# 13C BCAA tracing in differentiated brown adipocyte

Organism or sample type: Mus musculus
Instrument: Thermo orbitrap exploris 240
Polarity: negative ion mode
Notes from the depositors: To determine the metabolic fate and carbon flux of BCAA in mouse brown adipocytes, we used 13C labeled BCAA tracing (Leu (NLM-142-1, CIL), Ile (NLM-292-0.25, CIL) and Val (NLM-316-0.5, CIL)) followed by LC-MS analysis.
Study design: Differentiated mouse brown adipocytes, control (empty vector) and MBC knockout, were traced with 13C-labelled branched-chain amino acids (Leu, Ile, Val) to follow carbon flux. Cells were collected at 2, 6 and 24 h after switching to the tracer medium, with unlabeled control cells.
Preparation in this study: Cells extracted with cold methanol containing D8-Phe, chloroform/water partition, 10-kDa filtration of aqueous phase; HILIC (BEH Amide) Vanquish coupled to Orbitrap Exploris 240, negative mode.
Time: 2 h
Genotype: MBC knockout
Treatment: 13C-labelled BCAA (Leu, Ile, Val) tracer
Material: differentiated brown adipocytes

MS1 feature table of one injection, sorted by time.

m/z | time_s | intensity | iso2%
283.0508 | 233 | 1.3e5 | -
257.0435 | 233 | 1.2e5 | -
319.0276 | 233 | 1.1e5 | -
499.2791 | 233 | 1.1e5 | -
494.2423 | 233 | 9.7e4 | -
602.3469 | 233 | 8.8e4 | -
350.0408 | 233 | 6.9e4 | -
585.3528 | 234 | 2.1e5 | -
474.0760 | 234 | 1.7e5 | -
558.3342 | 234 | 1.7e5 | -
255.0472 | 234 | 8.9e4 | -
185.0567 | 234 | 6.7e4 | -
580.3625 | 234 | 6.8e5 | -
139.9846 | 234 | 1.9e5 | -
422.2676 | 234 | 1.8e5 | -
224.9622 | 234 | 1.1e5 | -
583.3371 | 234 | 1.0e5 | -
193.1096 | 234 | 8.7e4 | -
434.2675 | 234 | 8.3e4 | -
353.0583 | 234 | 7.9e4 | -
352.1299 | 234 | 6.3e4 | -
568.3626 | 235 | 2.5e5 | -
117.0102 | 235 | 1.1e5 | -
176.0387 | 236 | 3.4e5 | -
202.0852 | 236 | 1.4e5 | -
566.3468 | 236 | 1.3e5 | -
179.0381 | 236 | 1.2e5 | -
412.1571 | 236 | 1.1e5 | -
166.0146 | 236 | 8.8e4 | -
100.0212 | 236 | 7.1e4 | -
578.3469 | 236 | 6.4e4 | -
557.3211 | 237 | 6.7e5 | -
530.3023 | 237 | 5.2e5 | 27
225.0517 | 237 | 8.0e4 | -
100.0315 | 238 | 7.0e5 | -
115.0401 | 238 | 4.1e5 | -
500.2785 | 238 | 1.7e5 | -
286.0505 | 238 | 1.7e5 | 31
342.1303 | 238 | 1.5e5 | -
101.0244 | 239 | 8.6e5 | -
552.3311 | 239 | 8.5e5 | -
480.3097 | 239 | 7.0e5 | -
540.3311 | 239 | 4.5e5 | -
555.3056 | 239 | 1.5e5 | -
528.2865 | 239 | 1.3e5 | -
543.3054 | 239 | 1.0e5 | -
478.2941 | 239 | 6.1e5 | -
190.0543 | 239 | 2.1e5 | -
202.0733 | 239 | 1.4e5 | -
117.0558 | 239 | 1.4e5 | -
177.9993 | 239 | 8.6e4 | -
466.2941 | 240 | 2.9e5 | -
122.0726 | 240 | 2.5e5 | -
540.3671 | 240 | 9.4e4 | -
103.0311 | 241 | 1.7e5 | -
526.3154 | 241 | 1.4e5 | -
464.2784 | 241 | 1.3e5 | -
102.0278 | 241 | 9.4e4 | -
180.0336 | 241 | 7.5e4 | -
133.0507 | 242 | 1.4e5 | -
537.2564 | 242 | 1.1e5 | -
464.3147 | 242 | 6.5e4 | -
485.0920 | 243 | 3.1e5 | 8
170.0239 | 243 | 2.0e5 | -
215.0328 | 243 | 1.0e5 | -
172.0210 | 243 | 7.4e4 | -
160.0422 | 243 | 6.3e4 | -
224.0678 | 244 | 3.1e5 | -
104.0345 | 244 | 1.6e5 | -
535.2405 | 244 | 9.5e4 | -
438.2626 | 244 | 8.8e4 | -
438.2989 | 244 | 2.6e5 | -
197.0430 | 245 | 6.9e5 | -
217.0031 | 245 | 6.6e5 | -
223.0824 | 245 | 1.6e5 | -
231.9433 | 245 | 6.4e4 | -
325.0892 | 246 | 4.7e5 | -
225.9267 | 246 | 2.1e5 | -
211.9467 | 247 | 2.0e5 | -
210.9499 | 247 | 1.9e5 | -
298.0701 | 247 | 1.5e5 | 34
110.9758 | 249 | 8.5e5 | -
151.0262 | 249 | 8.3e5 | 2
214.0218 | 249 | 1.7e5 | -
210.0174 | 249 | 7.4e4 | -
80.9652 | 250 | 7.6e5 | -
195.9534 | 250 | 2.8e5 | -
165.9428 | 250 | 2.6e5 | -
244.9408 | 250 | 2.1e5 | -
258.0555 | 250 | 1.6e5 | -
226.0834 | 250 | 1.5e5 | -
321.0513 | 250 | 1.5e5 | -
144.0303 | 250 | 8.1e4 | -
286.1047 | 250 | 7.9e4 | -
246.0304 | 250 | 7.5e4 | -
168.9344 | 250 | 7.4e4 | -
190.8594 | 253 | 9.7e4 | -
186.1136 | 254 | 1.1e5 | -
488.0917 | 255 | 1.6e5 | -
195.9331 | 255 | 7.4e4 | -
230.1399 | 255 | 8.7e4 | -
272.0349 | 256 | 9.7e4 | -
303.0504 | 257 | 1.1e5 | -
198.9077 | 257 | 9.8e4 | -
261.0748 | 257 | 9.7e4 | -
165.8374 | 257 | 8.7e4 | -
163.8403 | 257 | 8.2e4 | -
267.0736 | 258 | 5.9e5 | -
330.0695 | 258 | 1.2e5 | -
285.1193 | 258 | 1.1e5 | -
122.0725 | 258 | 6.2e4 | -
172.9579 | 259 | 1.6e5 | -
163.0612 | 259 | 1.0e5 | -
299.0064 | 259 | 1.0e5 | -
174.9925 | 260 | 7.8e4 | -
143.9915 | 260 | 6.7e4 | -
132.0294 | 260 | 1.6e5 | -
112.9879 | 261 | 9.7e4 | -
117.0104 | 262 | 1.4e5 | -
170.8333 | 262 | 7.5e4 | -
216.9902 | 264 | 2.2e5 | -
244.0262 | 264 | 1.8e5 | -
134.0083 | 264 | 9.5e4 | -
203.0743 | 265 | 7.6e5 | -
92.0343 | 265 | 4.3e5 | -
307.0351 | 265 | 3.6e5 | -
217.0120 | 265 | 2.9e5 | -
115.0208 | 265 | 2.9e5 | -
71.0139 | 265 | 2.8e5 | -
288.9863 | 265 | 2.7e5 | -
174.0021 | 265 | 2.4e5 | -
291.0575 | 265 | 2.2e5 | -
787.2842 | 265 | 1.6e5 | -
224.0791 | 265 | 1.4e5 | -
214.0156 | 265 | 1.3e5 | -
287.9899 | 265 | 1.1e5 | -
243.9681 | 265 | 1.1e5 | -
189.9712 | 265 | 9.8e4 | -
331.0332 | 265 | 9.7e4 | -
272.0197 | 265 | 8.5e4 | -
185.0124 | 265 | 8.0e4 | -
85.0295 | 265 | 7.2e4 | -
221.0124 | 266 | 9.2e5 | -
87.0088 | 266 | 6.9e5 | -
203.0865 | 266 | 4.2e5 | -
203.0853 | 266 | 3.2e5 | -
188.0613 | 266 | 1.8e5 | -
270.9756 | 266 | 1.2e5 | -
202.9774 | 266 | 1.2e5 | -
133.0158 | 266 | 1.1e5 | -
222.9522 | 266 | 8.6e4 | -
192.9983 | 266 | 8.3e4 | -
389.0376 | 266 | 7.4e4 | -
349.0996 | 266 | 6.6e4 | -
189.0577 | 266 | 7.1e5 | -
512.3361 | 266 | 4.1e5 | -
89.0275 | 266 | 3.4e5 | -
277.0243 | 266 | 2.7e5 | -
109.9918 | 266 | 1.8e5 | -
114.0197 | 266 | 1.4e5 | -
190.0521 | 266 | 1.3e5 | -
313.0518 | 266 | 9.8e4 | -
293.0337 | 266 | 9.7e4 | -
155.0099 | 266 | 7.6e4 | -
114.0244 | 266 | 7.2e4 | -
491.0146 | 266 | 6.3e4 | -
101.0244 | 267 | 7.0e5 | -
182.9301 | 267 | 2.6e5 | -
202.0687 | 267 | 2.5e5 | -
94.9251 | 267 | 1.4e5 | -
184.9275 | 267 | 1.2e5 | -
163.8403 | 267 | 1.1e5 | -
146.9831 | 267 | 1.1e5 | -
169.8337 | 267 | 9.7e4 | -
477.0756 | 267 | 8.6e4 | -
168.9142 | 267 | 6.5e4 | -
125.9003 | 267 | 6.4e4 | -
171.0275 | 268 | 5.6e5 | -
261.0468 | 268 | 1.4e5 | -
133.0315 | 268 | 1.1e5 | -
249.9883 | 268 | 6.3e4 | -
117.0104 | 269 | 1.9e5 | -
231.0362 | 269 | 9.4e4 | -
498.3203 | 269 | 6.8e4 | -
247.0137 | 270 | 2.8e5 | -
202.0738 | 270 | 2.4e5 | -
176.0023 | 271 | 7.6e4 | -
244.0262 | 272 | 1.1e5 | -
127.0014 | 272 | 1.0e5 | -
287.0144 | 272 | 8.6e4 | -
292.9763 | 272 | 6.8e4 | -
216.9902 | 273 | 2.6e5 | -
214.0156 | 273 | 2.6e5 | -
189.9711 | 273 | 1.4e5 | -
290.0019 | 273 | 1.2e5 | -
133.0158 | 273 | 1.2e5 | -
165.9816 | 273 | 1.1e5 | -
134.0084 | 273 | 1.1e5 | -
257.0339 | 273 | 1.1e5 | -
114.9363 | 274 | 9.2e4 | -
189.0404 | 275 | 8.3e4 | -
284.0625 | 276 | 5.5e5 | 3
257.0435 | 276 | 2.3e5 | 32
164.0214 | 276 | 1.8e5 | -
76.0396 | 278 | 2.0e5 | -
124.9841 | 279 | 1.5e5 | -
251.0747 | 279 | 1.2e5 | -
494.2526 | 279 | 6.6e4 | -
186.0456 | 280 | 5.9e5 | -
526.1657 | 280 | 3.3e5 | -
599.3213 | 281 | 1.1e5 | -
597.3051 | 282 | 2.0e5 | -
107.0535 | 283 | 5.2e5 | -
242.0784 | 283 | 2.2e5 | -
571.2895 | 284 | 1.1e5 | -
192.9586 | 285 | 1.2e5 | -
243.0623 | 286 | 1.5e5 | -
569.2737 | 286 | 1.0e5 | -
299.0064 | 287 | 1.7e5 | -
283.0288 | 287 | 7.4e4 | -
318.1044 | 287 | 7.0e4 | -
88.0040 | 289 | 1.6e5 | -
187.0085 | 289 | 6.3e4 | -
305.0564 | 290 | 3.1e5 | -
368.0515 | 290 | 2.2e5 | -
194.9059 | 290 | 1.8e5 | -
99.0064 | 291 | 1.1e5 | -
143.9915 | 291 | 9.3e4 | -
181.0095 | 291 | 7.2e4 | -
116.9725 | 293 | 9.5e4 | -
197.0430 | 294 | 6.3e5 | -
155.0018 | 297 | 6.4e5 | -
163.0717 | 297 | 3.6e5 | -
160.0616 | 297 | 2.7e5 | -
209.9491 | 297 | 1.8e5 | -
190.0722 | 297 | 1.1e5 | -
306.0836 | 297 | 9.6e4 | -
341.0833 | 297 | 9.2e4 | -
180.0415 | 297 | 7.0e4 | -
171.9977 | 297 | 6.9e4 | -
87.0200 | 298 | 7.5e5 | -
147.0452 | 298 | 6.4e5 | -
246.0749 | 298 | 5.1e5 | -
322.0611 | 298 | 2.4e5 | -
202.0737 | 298 | 2.4e5 | -
150.0157 | 298 | 2.2e5 | -
204.0641 | 298 | 1.3e5 | -
351.1322 | 298 | 1.3e5 | -
103.0037 | 298 | 1.2e5 | -
275.0346 | 298 | 1.0e5 | -
116.9345 | 298 | 9.9e4 | -
202.0876 | 298 | 9.5e4 | -
328.0782 | 298 | 6.8e4 | -
122.9967 | 298 | 6.4e4 | -
298.0166 | 298 | 6.4e4 | -
285.0859 | 298 | 3.0e5 | -
261.0414 | 298 | 2.2e5 | -
202.0724 | 298 | 2.2e5 | -
213.0517 | 298 | 1.7e5 | -
224.0677 | 298 | 1.7e5 | -
273.0665 | 298 | 1.6e5 | -
288.0604 | 298 | 1.6e5 | -
336.0623 | 298 | 1.5e5 | -
165.0690 | 298 | 1.3e5 | -
390.1433 | 298 | 1.2e5 | -
256.0941 | 298 | 1.2e5 | -
195.0412 | 298 | 1.2e5 | -
254.1252 | 298 | 1.2e5 | -
429.1544 | 298 | 1.2e5 | -
249.0493 | 298 | 1.1e5 | -
222.0304 | 298 | 1.0e5 | -
202.0708 | 298 | 1.0e5 | -
260.0597 | 298 | 9.8e4 | -
262.0488 | 298 | 9.6e4 | -
319.0898 | 298 | 9.5e4 | -
170.1094 | 298 | 9.2e4 | -
286.0506 | 298 | 8.8e4 | -
263.0385 | 298 | 7.5e4 | -
357.0353 | 298 | 7.4e4 | -
215.0328 | 299 | 7.7e5 | -
187.0420 | 299 | 3.2e5 | -
119.9470 | 299 | 3.0e5 | -
294.0404 | 299 | 2.7e5 | -
330.1161 | 299 | 2.4e5 | -
114.9364 | 299 | 2.1e5 | -
258.0557 | 299 | 2.0e5 | -
256.0595 | 299 | 1.9e5 | -
96.9698 | 299 | 1.9e5 | -
170.0239 | 299 | 1.7e5 | -
92.9280 | 299 | 1.6e5 | -
257.0436 | 299 | 1.5e5 | -
303.0966 | 299 | 1.4e5 | -
134.8948 | 299 | 1.3e5 | -
341.0323 | 299 | 1.2e5 | -
309.0433 | 299 | 1.2e5 | -
94.9251 | 299 | 1.0e5 | -
213.0174 | 299 | 9.5e4 | -
297.0318 | 299 | 8.0e4 | -
154.0891 | 299 | 7.4e4 | -
186.0456 | 299 | 6.7e4 | -
283.0785 | 300 | 4.9e5 | -
404.0639 | 301 | 7.5e4 | -
201.0882 | 302 | 1.7e5 | -
170.8332 | 303 | 8.5e4 | -
197.0430 | 303 | 7.1e5 | -
383.1305 | 303 | 7.0e5 | -
130.0511 | 303 | 5.1e5 | -
279.0836 | 303 | 4.9e5 | -
163.0716 | 303 | 3.7e5 | -
371.1900 | 303 | 3.0e5 | -
356.1114 | 303 | 2.0e5 | 38
324.0510 | 303 | 2.0e5 | -
86.0247 | 303 | 1.8e5 | -
125.9004 | 303 | 1.8e5 | -
194.0663 | 303 | 1.6e5 | -
208.9346 | 303 | 1.4e5 | -
144.0303 | 303 | 1.4e5 | -
270.0524 | 303 | 9.1e4 | -
323.1687 | 303 | 7.9e4 | -
318.0614 | 303 | 7.4e4 | -
153.0668 | 303 | 6.5e4 | -
294.0969 | 304 | 6.4e5 | -
123.9021 | 304 | 4.8e5 | -
295.2044 | 304 | 3.9e5 | -
285.0941 | 304 | 3.8e5 | -
282.0846 | 304 | 3.5e5 | -
308.0561 | 304 | 3.4e5 | -
146.0459 | 304 | 3.4e5 | -
232.0955 | 304 | 3.2e5 | -
278.1193 | 304 | 2.5e5 | -
179.0381 | 304 | 2.3e5 | -
172.9579 | 304 | 2.1e5 | -
234.0846 | 304 | 1.9e5 | -
316.1711 | 304 | 1.9e5 | -
209.9492 | 304 | 1.7e5 | -
300.1138 | 304 | 1.6e5 | -
176.1000 | 304 | 1.6e5 | -
125.8992 | 304 | 1.5e5 | -
276.0660 | 304 | 1.5e5 | -
355.2123 | 304 | 1.5e5 | -
235.9537 | 304 | 1.3e5 | -
221.0851 | 304 | 1.3e5 | -
453.1935 | 304 | 1.3e5 | -
321.0513 | 304 | 1.2e5 | -
132.8680 | 304 | 1.2e5 | -
227.0674 | 304 | 1.1e5 | -
311.1783 | 304 | 1.1e5 | -
222.0983 | 304 | 1.1e5 | -
345.0796 | 304 | 1.0e5 | -
377.2069 | 304 | 9.9e4 | -
258.0751 | 304 | 9.4e4 | -
274.1426 | 304 | 9.0e4 | -
398.1234 | 304 | 8.1e4 | -
210.9317 | 304 | 7.8e4 | -
127.8974 | 304 | 7.7e4 | -
134.0919 | 304 | 7.3e4 | -
252.0863 | 304 | 7.1e4 | -
113.0245 | 304 | 7.0e4 | -
212.0905 | 304 | 7.0e4 | -
212.8348 | 304 | 7.0e4 | -
217.1074 | 304 | 6.8e4 | -
134.8648 | 304 | 6.5e4 | -
111.0201 | 305 | 4.0e5 | -
179.0561 | 305 | 3.3e5 | -
161.0092 | 305 | 1.9e5 | -
376.0995 | 305 | 1.4e5 | -
371.0511 | 305 | 9.0e4 | -
194.9061 | 305 | 8.6e4 | -
254.0746 | 305 | 7.8e4 | -
330.1157 | 307 | 7.1e5 | -
160.0615 | 307 | 5.6e5 | -
303.0966 | 307 | 1.7e5 | -
155.0018 | 308 | 7.9e5 | -
202.0724 | 308 | 7.7e5 | -
202.0837 | 308 | 7.1e5 | -
218.0965 | 308 | 6.6e5 | -
88.0403 | 308 | 4.7e5 | -
203.0743 | 308 | 4.7e5 | -
398.1666 | 308 | 3.0e5 | -
218.1132 | 308 | 2.3e5 | -
202.0688 | 308 | 2.3e5 | -
435.1982 | 308 | 2.1e5 | -
194.0458 | 308 | 9.7e4 | -
480.1658 | 308 | 7.7e4 | -
538.1570 | 308 | 7.2e4 | -
557.1733 | 308 | 6.8e4 | -
363.1404 | 308 | 6.3e4 | -
445.1998 | 309 | 8.4e5 | -
202.0737 | 309 | 7.6e5 | -
332.0965 | 309 | 5.3e5 | -
318.0289 | 309 | 3.8e5 | -
376.0923 | 309 | 3.5e5 | -
202.0707 | 309 | 3.2e5 | -
218.0947 | 309 | 3.1e5 | -
382.1093 | 309 | 2.3e5 | -
444.2037 | 309 | 2.2e5 | -
535.1819 | 309 | 1.8e5 | -
319.0551 | 309 | 1.7e5 | -
541.1990 | 309 | 1.4e5 | -
475.1701 | 309 | 1.4e5 | -
